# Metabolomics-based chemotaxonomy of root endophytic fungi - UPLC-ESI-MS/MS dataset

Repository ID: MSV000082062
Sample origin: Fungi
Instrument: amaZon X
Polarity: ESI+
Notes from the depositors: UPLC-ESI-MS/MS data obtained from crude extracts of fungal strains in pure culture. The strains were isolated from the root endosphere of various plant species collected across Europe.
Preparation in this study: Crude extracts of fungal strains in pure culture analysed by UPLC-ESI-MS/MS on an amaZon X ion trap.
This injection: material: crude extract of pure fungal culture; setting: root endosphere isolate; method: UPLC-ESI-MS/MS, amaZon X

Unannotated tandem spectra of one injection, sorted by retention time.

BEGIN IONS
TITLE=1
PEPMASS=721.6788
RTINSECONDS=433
248.9777 78
279.0759 74
359.0134 150
377.0783 261
395.1424 246
413.1456 122
421.8347 64
439.9149 117
441.0216 57
479.0219 70
511.9944 66
551.3313 88
585.1782 66
592.2423 130
645.3497 63
646.2833 57
660.8987 59
666.3267 74
668.2731 59
675.2697 62
684.1781 57
685.3686 252
686.2996 121
694.2539 140
702.0681 80
703.4227 999
704.3318 436
705.1028 80
END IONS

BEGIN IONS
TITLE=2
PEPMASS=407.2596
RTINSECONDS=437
180.8970 96
192.8029 96
197.0219 158
198.9281 114
213.0529 137
226.9624 148
246.8967 135
250.9905 179
262.8852 98
273.9907 110
276.0042 113
295.1024 179
301.0549 168
305.0363 136
307.0339 94
317.1161 109
322.1469 120
325.9589 104
331.0486 241
333.0843 145
334.7717 156
347.9281 94
369.2439 242
372.0218 92
387.1790 134
388.0209 181
389.0943 999
390.0538 103
END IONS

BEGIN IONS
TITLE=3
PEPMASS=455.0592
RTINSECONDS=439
161.0328 92
173.1469 77
177.0687 87
201.0531 76
205.0305 67
228.9593 70
247.0236 96
268.0545 70
279.0217 87
291.1263 92
308.9970 65
311.0206 65
317.0021 95
339.0161 85
343.1812 94
401.2071 99
405.0504 64
407.1141 109
409.1130 95
417.0729 69
419.1703 415
424.1227 76
425.0641 84
426.0203 106
435.1230 759
436.0827 382
437.0984 999
438.1075 196
END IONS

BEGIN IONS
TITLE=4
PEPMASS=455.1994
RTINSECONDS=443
133.0844 139
163.0538 133
189.1157 143
211.0843 169
212.9634 131
217.1156 175
228.9591 124
241.0531 151
243.0530 122
252.0137 152
254.1275 210
299.9900 182
311.0024 403
343.2017 187
373.0841 141
393.0887 496
394.1452 141
407.0726 197
417.1885 205
419.2317 292
420.1296 297
434.8403 175
435.1381 833
435.2725 141
436.0892 392
436.3353 138
437.1454 999
438.2153 179
END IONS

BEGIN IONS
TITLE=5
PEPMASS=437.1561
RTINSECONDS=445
197.0216 87
201.0727 130
217.0186 75
221.0219 77
251.1234 85
253.0098 139
263.2728 73
264.9736 91
271.0220 132
277.0842 77
303.0217 72
311.1744 112
351.2162 77
360.8969 76
375.0532 96
379.0341 126
389.9910 100
391.0137 109
392.2599 106
399.0112 163
401.1150 125
408.0744 108
409.1019 96
416.0150 89
417.1045 450
418.1278 262
419.1143 999
420.1355 304
END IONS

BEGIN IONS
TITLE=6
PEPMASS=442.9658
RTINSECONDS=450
133.0396 146
187.0471 122
230.9466 147
267.1206 296
267.9928 185
284.9854 300
294.9778 218
299.0385 121
311.8036 142
313.0455 999
314.1125 199
331.0872 224
355.0843 148
367.0229 187
379.1647 547
389.0851 225
395.0396 206
397.1407 181
398.1619 182
405.0517 592
406.0741 144
407.0099 506
414.2117 122
423.0610 619
424.1235 345
425.0710 554
425.2106 140
425.9612 219
END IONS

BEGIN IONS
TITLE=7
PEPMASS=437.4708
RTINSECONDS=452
162.0216 362
174.9824 236
194.8947 256
222.9907 297
248.9906 180
276.9940 186
278.9473 243
281.1157 195
322.8439 269
325.0432 346
332.9888 257
349.0285 277
362.9995 188
368.1158 222
372.0531 214
375.0840 190
379.0150 437
389.0759 177
391.0502 368
392.0695 178
399.0358 223
406.9519 190
407.2151 212
417.1237 541
418.9487 708
419.2107 999
420.0664 381
421.0229 256
END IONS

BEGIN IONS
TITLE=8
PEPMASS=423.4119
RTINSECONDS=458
118.8657 94
205.0217 128
212.8731 121
226.0529 124
249.0181 174
251.0776 214
275.0057 113
279.0054 130
279.9595 110
280.9606 214
306.9575 118
311.0748 183
317.1468 135
332.9787 108
334.1491 92
335.0012 308
341.0244 167
352.9536 308
353.9889 161
367.0114 125
376.1470 122
387.0794 130
393.0852 195
403.0802 479
404.1250 429
405.0947 999
405.9562 124
406.2139 103
END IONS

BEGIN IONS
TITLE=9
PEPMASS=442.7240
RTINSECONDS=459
151.0170 158
213.0375 181
234.9005 146
268.9247 126
281.0121 139
282.9999 127
305.0571 100
309.9907 111
314.9591 87
329.9846 134
331.0317 87
340.0219 85
347.0729 101
351.0531 116
353.9662 112
362.1409 143
367.0581 107
379.2386 116
388.0344 145
389.0354 105
393.2583 127
395.1023 137
405.0423 428
406.0379 155
407.0495 105
423.0962 999
424.1062 309
425.1203 866
END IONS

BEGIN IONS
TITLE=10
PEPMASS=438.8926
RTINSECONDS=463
217.1280 40
229.0868 41
267.1058 83
269.0054 999
270.0345 66
271.0362 49
281.0688 43
282.9915 70
297.0578 213
319.0271 41
323.0034 115
333.0793 57
337.0606 40
375.0960 193
379.0736 53
381.0807 89
393.0845 704
401.1577 52
407.1404 58
409.0861 49
411.0499 72
419.1101 201
420.1615 108
420.7456 58
421.0385 311
END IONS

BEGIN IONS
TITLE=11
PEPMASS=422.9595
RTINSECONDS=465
187.0293 57
211.0160 61
236.9714 65
252.9602 92
257.0298 70
262.3203 60
262.9690 112
266.9291 59
268.9765 559
270.1478 67
281.0262 126
283.0020 67
285.1005 103
293.1311 57
296.9938 189
298.9872 82
318.9941 63
350.9510 100
374.9898 176
385.1071 113
391.0678 148
393.0182 999
394.1129 227
403.1073 490
404.0649 235
404.9980 244
405.1669 174
406.1811 96
END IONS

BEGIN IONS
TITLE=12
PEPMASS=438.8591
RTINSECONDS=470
191.0191 113
217.0256 107
228.9613 164
236.9417 101
241.0109 181
263.0392 174
269.0201 483
277.0059 185
279.0204 339
296.9694 272
302.9347 328
309.9677 119
323.0517 100
325.0522 107
327.1009 153
366.9823 118
375.1797 151
379.0265 191
379.1763 133
385.2070 106
391.1398 176
393.0066 216
393.2087 123
404.0966 102
409.8662 99
419.1053 867
420.0262 148
421.0511 999
END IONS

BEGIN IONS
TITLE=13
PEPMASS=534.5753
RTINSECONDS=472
318.0045 83
498.2106 374
499.2216 243
514.0453 51
514.3336 46
516.2131 999
517.1685 165
END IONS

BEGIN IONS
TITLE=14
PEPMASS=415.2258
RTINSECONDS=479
119.0508 999
120.0679 74
127.0399 75
132.9980 227
246.9286 65
258.9665 49
276.9564 123
278.9978 94
294.9294 270
397.0385 160
END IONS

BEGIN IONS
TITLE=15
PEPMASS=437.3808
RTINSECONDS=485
196.9592 65
202.9904 70
208.9297 89
229.0376 181
242.9813 144
252.9748 155
259.0240 79
279.0838 140
281.0633 163
296.9440 97
302.9698 999
304.8030 66
304.9957 60
322.9811 97
325.0094 84
336.0851 85
340.9904 63
346.9594 135
361.0616 62
376.9602 64
390.1468 64
401.2423 74
406.9881 111
417.0218 74
418.0729 112
419.0276 209
419.2979 64
423.0529 67
END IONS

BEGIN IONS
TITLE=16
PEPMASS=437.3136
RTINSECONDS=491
130.9593 276
153.0530 195
159.0742 228
189.0218 195
223.0479 200
234.9961 255
255.0048 219
269.0146 221
275.9279 252
293.0241 275
293.2089 195
297.0511 223
302.9438 999
303.8937 403
309.0220 203
313.0843 225
339.2400 210
373.1817 393
379.0839 219
391.1338 278
395.2409 185
401.1131 643
406.9992 590
417.0322 492
417.9908 389
419.0507 550
420.1008 300
421.2129 180
END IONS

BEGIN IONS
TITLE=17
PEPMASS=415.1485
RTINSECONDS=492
117.0041 148
119.0646 999
119.9689 66
126.9126 152
133.0588 175
166.8968 46
210.8877 40
211.1391 80
231.8967 42
241.8661 70
251.0876 75
258.8672 86
277.0057 113
284.9591 80
288.0843 47
294.7111 102
294.9774 366
379.0641 41
380.0593 53
394.6544 46
395.1483 315
395.8358 47
396.1488 103
396.9588 273
397.2032 180
398.1917 122
END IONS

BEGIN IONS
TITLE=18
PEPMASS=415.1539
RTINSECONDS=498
116.9888 66
119.0617 999
120.0651 74
127.0372 61
133.0118 179
138.9596 63
166.9288 75
169.0220 42
182.9907 64
211.0308 83
246.9596 46
251.1156 51
255.9912 49
279.0669 68
294.9946 167
304.0845 57
325.2103 56
334.8658 53
354.0532 45
366.1734 45
379.9925 43
394.8337 96
395.1089 128
396.1260 388
397.0785 450
END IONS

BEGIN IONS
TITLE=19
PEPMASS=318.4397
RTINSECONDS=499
252.1234 44
265.1209 86
270.2075 47
282.1414 775
283.1725 61
300.1318 999
301.1836 220
END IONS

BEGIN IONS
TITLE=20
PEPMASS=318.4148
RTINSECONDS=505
108.9904 78
135.0839 45
210.9949 77
221.1155 62
252.0839 56
266.0839 51
282.1708 453
283.0729 42
298.3027 66
300.1766 999
301.1204 185
END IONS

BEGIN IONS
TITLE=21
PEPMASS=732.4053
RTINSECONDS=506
282.0532 82
292.9285 87
305.0843 66
306.0721 116
318.2456 999
346.9615 65
402.8984 63
406.2092 86
419.1801 93
434.1190 68
436.8742 194
437.0965 80
437.8997 89
513.3036 68
522.1534 108
558.2719 89
590.2144 128
604.2529 69
616.2090 64
627.2349 63
669.2764 93
712.2323 110
713.2720 127
714.2449 77
714.6312 106
715.1754 234
723.1357 98
725.3112 67
END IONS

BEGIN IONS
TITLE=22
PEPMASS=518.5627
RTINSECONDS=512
183.9634 999
313.1243 76
360.0746 63
368.0551 43
369.2404 62
393.0205 52
412.8347 55
424.0221 49
426.1780 61
438.1801 43
445.1491 51
454.9627 88
456.0539 47
458.9904 69
464.9277 51
466.1490 70
481.1462 45
482.1815 43
483.1692 72
499.1795 133
500.1482 984
501.2359 370
END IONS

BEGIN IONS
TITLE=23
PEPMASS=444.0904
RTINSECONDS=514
396.1705 999
397.1393 171
426.1422 714
427.1537 98
END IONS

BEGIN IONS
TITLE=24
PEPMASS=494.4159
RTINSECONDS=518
183.9782 999
184.9676 73
476.1711 667
477.1468 221
END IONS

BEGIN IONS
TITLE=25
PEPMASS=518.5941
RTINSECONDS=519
183.9917 320
333.0847 45
353.1309 40
361.1147 52
407.0330 72
424.9606 56
456.9783 53
469.1320 41
470.9944 51
498.3236 61
499.2686 83
500.1858 999
501.1124 230
501.3737 56
END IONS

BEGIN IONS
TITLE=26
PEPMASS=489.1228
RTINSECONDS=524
145.0346 74
173.1398 68
175.1416 90
187.0524 99
201.0457 108
203.1108 71
205.0437 62
215.0831 130
233.0732 54
261.0445 57
327.1393 53
361.1436 58
365.1338 70
379.1624 60
383.1706 77
389.1439 126
407.1572 514
408.1461 162
409.1469 64
413.0805 61
417.1606 187
425.1973 279
435.1316 915
436.1357 249
443.1295 62
453.1685 999
454.1694 217
471.1470 172
END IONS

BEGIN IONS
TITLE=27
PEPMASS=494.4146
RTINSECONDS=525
183.9491 351
203.9381 92
220.8996 98
231.0456 93
300.0216 97
303.0026 167
375.0843 89
381.0843 73
404.9925 109
411.0149 184
411.9427 117
412.8343 90
414.9396 387
415.9646 91
423.1514 141
428.1783 85
430.2406 72
436.0745 117
438.1732 95
450.0617 176
451.0945 72
452.0531 136
456.1617 112
461.1781 74
463.0866 133
474.0657 84
475.0836 127
476.1417 999
END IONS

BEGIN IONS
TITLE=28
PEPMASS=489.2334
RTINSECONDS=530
233.0142 287
243.0077 195
259.1512 142
269.0992 190
305.0836 186
321.9908 221
341.1095 141
359.0720 187
365.2315 157
379.1446 142
382.2404 137
383.9662 135
407.1141 507
408.0840 296
411.9755 206
413.1336 145
417.2066 188
418.1688 208
422.1156 145
425.1670 419
427.1224 249
435.1726 675
436.1017 371
453.1664 999
454.1368 597
469.0912 185
470.1961 150
471.1202 203
END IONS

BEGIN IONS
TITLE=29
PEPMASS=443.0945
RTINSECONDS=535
133.1331 184
159.0410 252
173.0427 188
175.0780 349
187.0289 242
189.0852 373
199.0254 204
203.0581 245
215.0682 205
233.0206 372
243.1313 175
269.1125 999
270.1300 230
279.0430 339
297.0618 650
315.0837 999
367.0956 205
379.1407 579
383.1057 192
389.1409 326
395.0854 361
396.1211 205
397.0910 446
407.1005 712
408.0595 182
423.1023 324
425.1027 998
426.1151 333
END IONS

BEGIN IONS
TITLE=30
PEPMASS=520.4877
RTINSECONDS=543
183.9808 999
184.9690 53
502.2048 832
503.2008 172
END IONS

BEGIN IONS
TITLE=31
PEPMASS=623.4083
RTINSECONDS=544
294.9439 123
368.9009 388
422.9755 999
423.1624 176
424.0375 215
441.1020 97
459.1348 110
465.0513 142
477.1090 299
478.2045 123
495.1540 262
496.0923 101
503.3530 147
539.1757 119
544.0841 105
551.1138 740
552.1915 206
569.1946 619
570.1973 247
576.2347 146
577.1368 116
591.2997 108
603.2811 480
604.2873 315
605.4178 101
606.3063 119
606.7451 109
621.1959 255
END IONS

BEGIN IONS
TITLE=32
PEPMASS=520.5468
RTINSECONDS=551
183.9815 383
502.1842 999
503.1818 251
END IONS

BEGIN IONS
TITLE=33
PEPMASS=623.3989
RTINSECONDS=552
495.1150 66
540.1365 60
576.0982 52
577.1392 46
603.2935 209
604.3052 116
605.2162 67
621.3849 999
END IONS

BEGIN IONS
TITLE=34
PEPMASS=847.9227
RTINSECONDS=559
389.0897 66
407.1025 128
408.0586 65
433.0294 106
451.0184 43
452.1266 60
629.2231 104
646.3010 53
646.7984 41
647.2138 999
648.1935 308
649.2429 42
755.5182 58
773.4226 384
774.4546 162
775.3807 53
810.4880 78
811.4534 91
812.3736 50
827.4898 64
828.4427 142
829.4620 231
830.5021 98
END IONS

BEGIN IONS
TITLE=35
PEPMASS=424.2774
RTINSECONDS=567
163.1121 44
173.1781 60
184.1125 247
185.0843 46
229.0102 63
230.0753 58
242.9995 59
265.0902 41
281.0876 89
283.0336 96
292.9000 53
300.9985 45
307.1567 66
309.1198 94
321.0012 80
347.9905 40
350.1189 46
362.8935 57
377.1161 61
380.9701 49
381.2740 58
387.9948 79
389.0534 77
393.1197 95
404.1207 85
405.0501 153
406.1156 999
407.0793 451
END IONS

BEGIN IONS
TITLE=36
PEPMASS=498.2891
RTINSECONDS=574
183.9619 106
236.0182 80
478.2615 409
479.2253 144
480.2379 999
481.2185 310
END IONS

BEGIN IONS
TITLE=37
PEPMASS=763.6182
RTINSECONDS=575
423.0450 74
441.0016 148
464.9640 42
491.0223 66
495.1056 73
513.0552 44
519.0760 42
545.0573 77
563.1292 162
617.3032 47
665.2474 96
691.2399 248
692.2601 85
719.3060 999
720.2968 333
721.3412 69
END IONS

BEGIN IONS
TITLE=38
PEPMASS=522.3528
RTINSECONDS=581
183.9750 999
433.1696 98
504.2089 782
505.3359 205
END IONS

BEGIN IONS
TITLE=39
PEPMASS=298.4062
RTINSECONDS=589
129.0827 194
159.2092 336
161.0815 196
168.9158 59
178.9280 644
261.0724 54
268.0515 224
270.2001 999
278.0473 359
END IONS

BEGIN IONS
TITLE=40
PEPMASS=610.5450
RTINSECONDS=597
480.2275 362
481.2276 102
498.2748 999
499.2108 261
END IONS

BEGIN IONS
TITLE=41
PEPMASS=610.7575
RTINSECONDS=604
480.2332 396
481.2611 134
498.2610 999
499.2441 231
END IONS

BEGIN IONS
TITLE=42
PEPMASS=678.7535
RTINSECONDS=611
247.0939 48
291.1387 179
335.0267 68
535.1192 43
573.2715 66
617.3641 48
661.3808 999
662.0936 52
662.3420 181
END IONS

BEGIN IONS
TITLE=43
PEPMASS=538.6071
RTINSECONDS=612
243.9549 66
317.1151 435
318.0082 64
373.0704 161
391.0901 999
392.0740 130
393.1202 54
482.1479 190
483.2101 107
520.2662 223
END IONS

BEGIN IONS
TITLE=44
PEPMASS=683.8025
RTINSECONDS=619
243.0197 133
271.0247 75
282.1473 72
286.9875 112
330.9908 138
346.9485 59
375.0750 80
390.9948 104
419.0523 327
420.0747 54
435.0410 111
463.0551 70
557.2006 434
558.2355 101
559.1743 45
597.2434 555
598.2649 176
599.2684 105
648.5555 125
664.2155 42
665.3118 50
665.4888 40
666.6053 999
END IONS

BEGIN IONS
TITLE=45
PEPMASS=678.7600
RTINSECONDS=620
291.0608 137
334.9393 73
535.2029 85
573.0676 44
617.3057 65
660.5728 48
661.3611 999
662.3604 203
END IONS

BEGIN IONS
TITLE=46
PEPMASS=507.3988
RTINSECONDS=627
199.9595 94
212.9065 84
233.0034 91
243.0766 142
268.2208 741
269.2267 139
288.1666 90
298.9929 146
331.0013 144
334.9449 95
348.8620 257
367.2404 85
380.9891 999
381.7437 86
382.0132 133
391.1293 99
421.0498 223
422.1781 385
423.9907 146
425.1476 145
434.9787 104
461.9604 178
470.3660 85
487.3662 137
488.2681 165
489.1637 145
489.8022 86
490.2277 182
END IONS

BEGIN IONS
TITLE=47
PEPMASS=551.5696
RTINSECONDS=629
170.8966 149
177.1479 182
286.9650 280
298.9465 202
302.9886 148
314.0219 159
331.0051 360
423.0424 147
425.0103 944
438.1302 154
439.2710 999
440.3311 280
451.7410 150
465.1654 718
466.0933 157
467.0486 292
468.9825 138
490.1797 124
503.1112 157
505.8698 130
509.0251 183
513.1782 154
515.1718 216
532.3187 229
533.0023 174
533.2565 432
534.2740 682
539.2140 156
END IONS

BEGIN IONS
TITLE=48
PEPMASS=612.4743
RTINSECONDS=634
482.2712 531
483.2729 161
498.2793 127
499.2615 48
500.2737 999
501.2669 280
END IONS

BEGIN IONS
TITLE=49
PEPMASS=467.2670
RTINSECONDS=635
267.1010 242
272.9281 111
282.9877 178
292.9294 135
294.9885 110
321.3656 117
322.0229 93
325.1119 226
337.1102 130
338.1004 384
339.0523 362
340.1504 112
356.9907 104
377.0843 176
382.1176 109
401.0842 96
406.0328 106
408.1524 128
412.0539 95
421.0337 200
421.2625 154
429.1165 133
447.0035 198
447.2513 134
448.1105 160
449.1492 999
450.1343 229
451.0416 343
END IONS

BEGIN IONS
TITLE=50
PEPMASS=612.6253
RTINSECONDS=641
482.2835 376
483.2666 142
498.3437 56
500.2957 999
501.2792 263
END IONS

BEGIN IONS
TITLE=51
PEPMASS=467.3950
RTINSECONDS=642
133.0229 55
168.9598 84
197.0331 50
269.8974 54
275.1468 51
283.0018 114
293.0531 54
301.0229 64
308.0775 55
312.3470 74
338.0154 85
339.0449 169
340.0009 53
350.1781 47
368.1468 102
387.1291 67
389.1660 95
391.0233 52
412.6809 68
419.0184 49
421.0019 151
421.2876 59
422.1076 107
428.9591 49
447.1407 154
449.0660 207
450.1649 109
451.2017 999
END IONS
